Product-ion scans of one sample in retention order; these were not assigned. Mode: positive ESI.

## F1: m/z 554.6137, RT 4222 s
296.5375   261; 297.5226   307
535.8693   999

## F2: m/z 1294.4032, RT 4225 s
281.1349   350; 282.1369   129
283.0965   216; 295.1874   475
296.1321   479; 297.2305   215
298.2457   84; 299.0260   168
343.3012   95; 369.1080   999
370.1402   641; 371.1700   566
372.1257   291; 373.2285   121
444.4479   120; 641.5176   107
655.9142   134; 658.5625   199
666.6420   105; 667.7095   108
695.7639   103; 729.8815   84
756.5647   162; 958.0111   105
991.9281   79; 1011.3046   75
1024.1718   84; 1041.9252   218
1042.5972   117; 1064.1991   120
1206.2964   245; 1230.5062   81
1234.1671   102; 1235.0050   89
1276.4272   387; 1277.3153   176

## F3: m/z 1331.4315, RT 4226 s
399.2346   236; 642.6172   272
643.8218   197; 664.8027   229
680.5786   217; 684.5488   208
695.7784   269; 696.6428   203
697.6905   389; 705.7842   323
706.8990   428; 710.8083   205
721.7244   250; 729.5474   336
730.8071   187; 749.9062   247
750.8347   184; 780.1646   372
837.8503   194; 839.7783   193
930.1067   231; 1007.0455   285
1019.6469   479; 1062.2299   221
1069.9680   182; 1155.3650   227
1170.8645   213; 1243.4388   250
1244.5739   301; 1259.4774   181
1273.3733   189; 1288.4872   277
1296.4597   306; 1303.5818   220
1314.3748   999; 1315.4266   497

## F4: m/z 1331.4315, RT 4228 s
556.6478   233; 580.6972   350
585.6740   337; 626.9510   245
649.7511   226; 694.7366   429
696.6273   487; 704.6180   820
706.5948   245; 720.6426   999
721.8020   331; 722.7386   339
724.7347   328; 725.9300   358
726.6266   699; 728.7224   346
755.6597   291; 770.6149   363
777.0491   463; 779.1816   744
780.1512   640; 943.0433   373
946.2516   259; 1023.0212   481
1051.8436   336; 1078.6901   588
1146.5229   308; 1150.2605   256
1151.1514   231; 1202.0234   395
1268.8851   277; 1271.1903   258
1292.9506   324; 1295.5283   879
1313.3359   484; 1314.1614   586

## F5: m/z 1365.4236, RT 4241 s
111.1001   39; 147.0661   106
149.0450   657; 150.0439   44
151.0411   41; 167.0557   95
207.0325   222; 209.0120   107
221.0845   997; 222.0849   150
223.0817   72; 225.0432   999
226.0437   181; 227.0380   108
239.0949   450; 240.0960   70
243.2850   30; 247.7951   31
281.0513   399; 282.0517   98
283.0481   34; 285.0104   106
295.1024   61; 299.0620   370
300.0621   109; 301.0588   36
341.0161   32; 352.0677   30
355.0704   94; 359.0288   37
670.0844   35; 1206.9312   35

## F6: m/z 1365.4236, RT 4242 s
147.0653   78; 149.0450   526
167.0552   94; 207.0320   215
209.0110   118; 221.0844   999
222.0846   147; 225.0430   918
226.0435   123; 227.0238   40
239.0951   359; 240.0948   60
267.0002   37; 281.0512   410
282.0523   66; 283.0287   45
285.0098   68; 295.1036   71
296.1044   33; 299.0617   369
300.0616   99; 341.0186   51
355.0706   90; 359.0304   58
670.8317   32; 938.5074   33

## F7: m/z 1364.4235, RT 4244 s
281.1062   241; 295.0195   365
355.1021   43; 369.1158   999
443.0756   44; 517.3189   32
735.8362   35; 1052.4651   30
1346.4454   79; 1347.3486   31
1364.4153   105

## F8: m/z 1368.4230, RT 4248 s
281.1151   360; 283.1043   205
284.0518   163; 295.1790   612
296.0570   322; 297.0921   171
369.1742   565; 370.3022   487
371.1846   999; 372.2663   185
580.9258   105; 619.3676   115
706.8636   179; 740.7382   129
746.9486   157; 760.9139   119
767.8513   129; 784.8213   136
792.7473   370; 815.9725   114
816.7777   111; 986.9578   112
1084.2335   226; 1091.0181   102
1096.3320   114; 1108.3823   106
1150.6013   133; 1167.3651   155
1237.5264   120; 1246.4468   137
1305.6051   115; 1308.4323   363
1310.0151   188; 1332.5251   230
1350.2296   684; 1351.3395   477

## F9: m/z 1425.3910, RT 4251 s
147.0657   162; 149.0448   951
167.0551   145; 207.0321   226
209.0112   175; 221.0844   874
222.0843   171; 223.0791   74
225.0428   999; 226.0430   96
239.0947   310; 265.0184   94
266.9995   280; 281.0509   807
282.0519   230; 283.0292   91
283.0479   82; 285.0099   485
286.0101   129; 287.0045   84
299.0618   837; 300.0622   205
326.9638   127; 341.0174   652
342.0183   187; 343.0149   129
344.9747   234; 355.0699   609
356.0708   144; 357.0703   104
359.0287   535; 360.0290   159
361.0266   94; 400.9833   205
415.0367   213; 429.0897   81

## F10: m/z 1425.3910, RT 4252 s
147.0656   140; 149.0448   893
167.0551   153; 207.0324   164
209.0118   191; 221.0844   999
222.0846   119; 225.0430   973
226.0430   140; 239.0950   322
240.0972   52; 265.0197   78
266.9993   249; 268.0013   53
281.0510   963; 282.0508   205
283.0296   97; 285.0097   584
286.0106   82; 299.0617   908
300.0617   202; 324.9857   100
326.9658   92; 341.0179   593
342.0176   213; 344.9759   242
345.9705   55; 355.0700   614
356.0710   178; 359.0284   688
360.0280   238; 400.9854   221
415.0368   235; 416.0350   79
418.9914   72; 429.0898   78

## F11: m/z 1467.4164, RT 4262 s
588.3716   587; 659.8094   95
733.7919   64; 809.8362   160
815.9199   171; 829.0343   279
834.9357   291; 836.6478   182
838.7395   122; 842.8544   418
851.0178   234; 860.7966   552
861.7627   188; 862.9674   485
863.9606   65; 864.7467   528
1054.0448   76; 1094.8472   108
1124.1912   145; 1221.4701   314
1236.5449   100; 1310.9785   182
1321.4396   142; 1351.5199   122
1353.6134   133; 1403.1987   353
1407.5433   999; 1409.5334   279
1419.8347   140; 1431.5397   216
1449.4885   409

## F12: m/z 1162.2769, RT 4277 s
580.6396   453; 581.6428   999
582.6455   639; 583.6481   92

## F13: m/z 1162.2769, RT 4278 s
580.8627   481; 581.7997   999
582.7328   455

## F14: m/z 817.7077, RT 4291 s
124.9998   103; 184.0734   999
185.0769   166; 186.0777   54

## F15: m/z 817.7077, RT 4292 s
184.0205   999; 185.0027   220
186.0232   69; 581.8132   80
799.7554   288

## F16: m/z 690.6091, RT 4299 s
97.1010   39; 109.1009   37
184.0728   79; 284.2953   59
312.3258   688; 340.3573   999
368.3888   69

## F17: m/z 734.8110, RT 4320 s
183.1087   32; 183.9754   292
356.3609   30; 536.7450   60
716.2863   74; 717.1204   255
717.8555   999

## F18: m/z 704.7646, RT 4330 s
95.0851   34; 109.1016   41
124.9997   68; 184.0733   999
185.0766   104; 340.3575   291
368.3896   41; 453.2163   43
675.7532   42; 704.7640   303

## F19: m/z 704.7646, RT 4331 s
184.0144   566; 185.2016   44
338.3619   62; 340.4006   974
356.4160   36; 365.4100   38
421.6777   39; 453.4490   42
519.7452   33; 561.7241   33
563.7283   79; 566.5305   43
579.5526   249; 586.9515   46
628.7248   43; 644.7907   136
645.6829   43; 646.6967   92
662.9441   34; 668.8615   47
669.8915   143; 676.0470   40
686.2018   65; 686.9415   788
687.8678   999; 688.7443   45

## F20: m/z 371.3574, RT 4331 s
95.0852   7; 136.1203   8
147.1172   12; 148.1205   10
149.1321   8; 161.1324   7
162.1356   9; 201.1645   7
202.1661   8; 216.1822   10
244.2147   13; 258.2299   7
260.2447   10; 274.2605   6
353.3969   9; 371.3580   999

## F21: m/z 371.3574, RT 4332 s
135.0786   350; 136.0650   305
147.1027   247; 148.1352   268
149.1134   254; 161.1208   299
162.1363   446; 163.1227   231
176.1515   291; 189.1692   208
190.1803   357; 191.1778   222
203.1608   282; 204.1946   417
205.1927   297; 215.1976   222
216.1917   434; 218.2268   220
219.2654   233; 220.2495   231
230.2222   353; 234.2473   394
243.2734   311; 244.2519   999
245.2426   512; 248.2917   223
258.2547   524; 259.2630   387
260.3079   651; 261.3112   299
274.2910   456; 275.3327   265
287.3275   211; 288.3403   581
289.3156   480; 314.3872   226

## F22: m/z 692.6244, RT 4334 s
101.8832   257; 184.0733   999
210.8544   224; 235.2092   220
300.1546   263; 356.3915   487
384.6706   206; 406.9373   221
466.1291   212; 515.1047   219
576.9365   201; 627.8332   215
631.8068   194; 679.4557   217

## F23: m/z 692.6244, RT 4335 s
325.2625   37; 352.3953   35
369.3662   206; 370.3979   370
371.3490   272; 562.7166   47
634.7079   40; 674.1447   65
674.9017   360; 675.8019   999
683.7689   31

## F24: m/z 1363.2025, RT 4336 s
418.4171   90; 577.4348   95
700.7971   75; 710.8302   94
736.5850   503; 737.7251   510
738.5989   92; 752.7541   262
753.7191   352; 755.8002   79
789.9890   75; 809.9178   118
912.0869   117; 917.0145   100
948.7949   91; 981.2863   82
983.1877   75; 1003.9886   142
1078.8601   122; 1148.3239   108
1177.3138   132; 1208.3976   97
1234.3857   74; 1261.4396   75
1275.3239   92; 1278.3287   96
1289.2303   124; 1291.0604   111
1301.6968   166; 1302.6046   270
1303.5455   109; 1304.2954   244
1320.5164   118; 1328.8589   178
1344.3961   123; 1346.3868   999

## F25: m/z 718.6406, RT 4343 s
184.0733   318; 340.3571   999
577.5180   64

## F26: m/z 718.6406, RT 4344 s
183.9977   43; 340.4194   999
351.1959   49; 369.4290   317
370.4165   663; 371.4189   499
577.6453   164; 700.8126   103
701.8228   228

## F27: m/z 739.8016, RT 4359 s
132.1384   120; 296.3314   113
352.3940   112; 590.6597   80
608.6704   999; 609.6736   158

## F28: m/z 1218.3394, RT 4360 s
296.3314   36; 352.3942   32
591.6632   32; 608.6711   457
609.6735   999; 610.6766   640
611.6802   111

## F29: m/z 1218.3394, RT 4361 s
609.0709   669; 609.8732   999
610.7299   485

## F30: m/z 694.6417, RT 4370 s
327.2870   72; 369.3397   392
370.3840   999; 371.3831   654
675.7883   44; 676.7551   133
677.7811   319

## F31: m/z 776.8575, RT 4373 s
183.1702   32; 370.4233   40
392.2659   41; 758.9417   221
759.8763   999

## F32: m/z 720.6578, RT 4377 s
184.0197   108; 352.3452   31
353.3129   49; 369.3865   501
370.3897   999; 371.3878   519
579.6482   37; 590.7773   47
702.2510   51; 703.5766   478

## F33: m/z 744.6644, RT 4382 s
95.0853   51; 111.1172   39
123.1158   39; 184.0734   999
265.2551   31; 375.1445   133
420.4627   32; 433.4562   31
474.5014   79; 475.5052   134
476.5118   51; 603.5374   190
684.7523   32

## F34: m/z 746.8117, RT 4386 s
183.9798   999; 369.4247   236
371.3735   287; 377.1224   59
378.2039   56; 552.7253   34
564.8579   54; 605.6777   909
606.5475   46; 614.0497   31
686.6012   32; 702.7010   31
711.9916   32; 716.7014   42
728.8400   374; 729.8273   433

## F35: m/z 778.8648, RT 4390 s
97.1009   43; 111.1166   87
112.1199   40; 138.9258   31
146.9816   157; 184.0738   142
270.8765   31; 356.3897   72
387.2918   78; 408.2950   55
409.2984   67; 603.7926   35
654.6151   999; 655.6149   66
656.9257   34; 738.9090   37

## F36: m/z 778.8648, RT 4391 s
387.4482   47; 392.3538   96
408.3857   33; 409.4203   51
507.6004   31; 654.7563   479
655.8131   255; 743.6690   118
760.1812   48; 761.0283   208
761.9336   999

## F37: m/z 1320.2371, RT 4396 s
409.8109   33; 536.1279   43
584.7323   40; 657.7955   35
680.8190   182; 681.7842   154
692.7604   58; 693.6096   63
694.7846   84; 695.6877   73
708.8593   626; 709.7770   480
722.8551   78; 723.8842   65
736.7847   939; 737.8353   999
738.9282   59; 811.0123   37
952.8427   41; 960.2563   33
1018.1568   52; 1020.4874   34
1065.3523   34; 1160.4742   53
1202.3712   49; 1216.5632   51
1218.2690   48; 1250.8529   41
1260.4280   121; 1261.4686   35
1274.4823   35; 1276.3962   53
1284.3054   60; 1285.3252   59
1302.3882   472; 1303.3741   127

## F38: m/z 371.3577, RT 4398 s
95.0852   14; 109.1010   11
110.1042   12; 122.1041   7
135.1166   15; 136.1202   14
147.1170   21; 148.1202   25
149.1310   10; 150.1359   13
161.1328   18; 162.1362   20
175.1479   7; 176.1516   15
187.1478   8; 188.1520   11
190.1669   10; 201.1650   10
202.1674   16; 204.1812   7
215.1792   12; 216.1823   21
218.1988   7; 234.2312   8
243.2108   9; 244.2147   19
245.2166   10; 246.2305   7
248.2448   7; 258.2303   13
259.2300   7; 260.2452   19
261.2479   11; 274.2621   11
275.2641   9; 371.3582   999

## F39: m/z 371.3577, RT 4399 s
135.0464   302; 136.0522   218
147.1141   233; 148.0885   251
149.1531   222; 150.0996   217
161.1028   315; 162.0900   346
163.1913   201; 176.1301   225
189.1584   262; 190.1253   302
203.1553   261; 204.1850   310
205.1951   221; 206.1947   179
215.1844   270; 216.1850   533
217.1599   255; 219.2332   185
220.2284   228; 230.2118   307
234.2286   353; 243.2025   449
244.2239   999; 245.2077   379
257.2624   216; 258.2577   522
259.2419   422; 260.2592   660
261.2565   248; 273.2588   201
274.2700   495; 288.3127   551
289.2934   277; 314.3510   274

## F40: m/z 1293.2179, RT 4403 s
603.3176   133; 664.6950   176
666.6691   376; 682.6988   186
694.7410   129; 695.7693   200
727.3825   131; 968.7787   123
1024.9777   182; 1027.1342   128
1039.9608   236; 1041.9194   200
1057.6361   133; 1078.9728   108
1081.9821   135; 1123.1401   107
1137.5975   131; 1140.0100   129
1151.3877   204; 1173.7993   119
1203.4788   99; 1205.3947   111
1208.9646   183; 1215.3989   100
1219.4590   114; 1222.2163   119
1233.3159   174; 1240.5513   105
1247.3098   150; 1257.4208   134
1258.3674   194; 1263.5090   96
1274.7570   329; 1275.4016   999
1276.3771   454; 1284.1482   198

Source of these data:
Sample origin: Homo sapiens
MS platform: LTQ Orbitrap Velos
This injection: time: 12 h; method: lipidomics LC-MS/MS, positive mode, HSS T3, LTQ Orbitrap Velos; material: primary lung fibroblasts; treatment: mock infection (no virus)
Dataset: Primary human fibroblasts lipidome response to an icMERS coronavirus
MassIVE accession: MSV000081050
